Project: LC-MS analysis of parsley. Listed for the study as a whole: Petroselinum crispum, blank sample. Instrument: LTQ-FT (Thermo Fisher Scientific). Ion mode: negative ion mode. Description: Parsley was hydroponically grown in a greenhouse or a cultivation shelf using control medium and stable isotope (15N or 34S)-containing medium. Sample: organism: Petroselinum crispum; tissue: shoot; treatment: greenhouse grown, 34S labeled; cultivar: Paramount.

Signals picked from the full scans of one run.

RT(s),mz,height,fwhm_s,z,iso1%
2729,1195.302,2.0e4,11,1,60
2731,827.356,6.6e4,13,1,35
2731,549.220,5.2e4,17,1,31
2731,425.146,4.9e4,13,-,-
2731,561.183,4.1e4,14,1,27
2731,497.167,2.3e4,21,1,23
2731,768.208,1.9e4,39,-,-
2733,933.325,9.7e4,10,1,43
2733,761.252,8.3e4,14,1,31
2733,567.339,8.1e4,12,1,33
2733,515.178,7.4e4,14,1,18
2733,761.325,5.5e4,12,1,37
2733,1125.296,5.3e4,10,1,54
2733,549.183,3.4e4,17,1,18
2733,997.320,3.0e4,11,1,53
2733,521.334,2.4e4,12,-,-
2733,599.257,1.8e4,12,-,-
2736,465.271,9.7e4,10,1,22
2736,947.341,4.9e4,13,1,40
2736,953.498,4.3e4,8,1,43
2736,1247.371,4.1e4,10,1,61
2736,849.342,4.0e4,15,1,28
2736,897.434,3.9e4,10,1,41
2736,465.199,3.6e4,13,-,-
2736,781.219,3.3e4,17,1,32
2736,882.267,2.7e4,8,-,-
2736,857.309,2.7e4,10,1,53
2736,895.382,2.0e4,15,1,49
2736,897.194,2.0e4,15,1,59
2736,1277.381,1.8e4,13,-,-
2738,913.264,5.5e4,10,1,49
2738,927.278,5.4e4,11,1,41
2738,345.156,5.4e4,15,1,20
2738,877.372,5.2e4,11,1,40
2738,1227.308,4.2e4,11,1,74
2738,1295.487,3.4e4,11,1,61
2738,1105.233,3.3e4,11,1,51
2738,933.435,3.2e4,11,1,68
2738,837.248,2.0e4,8,1,32
2738,897.361,2.0e4,17,-,-
2738,327.145,1.8e4,15,-,-
2738,847.326,1.7e4,19,-,-
2739,659.184,4.1e4,15,-,-
2739,411.087,3.4e4,19,-,-
2739,1065.407,3.4e4,11,-,-
2739,877.300,3.3e4,11,1,38
2739,863.293,3.3e4,15,-,-
2739,617.173,2.9e4,13,-,-
2739,589.251,2.7e4,20,-,-
2739,947.414,2.7e4,13,1,38
2739,525.184,2.6e4,15,-,-
2739,862.206,2.5e4,11,1,43
2739,935.414,2.4e4,17,-,-
2739,1091.348,2.3e4,8,-,-
2739,935.341,2.3e4,15,1,53
2739,957.345,2.1e4,11,-,-
2739,1285.350,1.8e4,8,-,-
2739,985.323,1.8e4,11,-,-
2742,1275.424,1.1e5,13,1,62
2742,633.241,8.0e4,15,1,32
2742,325.093,5.6e4,8,-,-
2742,1127.313,4.5e4,13,1,58
2742,650.028,3.6e4,21,-,-
2742,1243.362,3.2e4,15,1,45
2742,690.654,2.6e4,13,-,-
2742,937.285,2.1e4,11,-,-
2742,885.304,1.8e4,17,-,-
2742,442.023,1.8e4,15,-,-
2744,1223.299,8.5e4,13,1,65
2744,469.125,8.3e4,22,-,-
2744,843.230,7.0e4,15,1,42
2744,651.158,6.1e4,17,1,26
2744,1045.343,6.1e4,13,1,51
2744,705.190,6.0e4,17,1,27
2744,1071.287,5.8e4,15,1,45
2744,1333.467,4.3e4,11,1,69
2744,1029.275,2.9e4,15,1,56
2744,823.222,2.3e4,17,1,51
2744,827.262,1.9e4,17,1,57
2746,1235.299,9.6e4,13,1,66
2746,621.147,7.8e4,13,1,28
2746,1281.341,6.3e4,13,1,65
2746,1117.292,5.3e4,15,1,56
2746,1103.385,4.9e4,13,1,52
2746,824.174,4.8e4,18,-,-
2746,526.207,4.8e4,7,-,-
2746,581.593,4.4e4,26,-,-
2746,650.015,4.4e4,7,-,-
2746,1371.449,4.2e4,11,1,72
2746,1129.329,4.1e4,13,1,49
2746,613.904,3.7e4,15,-,-
2746,1097.302,3.0e4,13,1,54
2746,690.640,3.0e4,9,-,-
2746,552.513,2.6e4,18,-,-
2746,883.214,2.4e4,9,-,-
2746,442.013,2.1e4,20,-,-
2746,1027.295,2.1e4,17,1,50
2746,1087.318,2.0e4,13,-,-
2746,409.271,1.8e4,7,-,-
2749,469.145,5.3e4,16,-,-
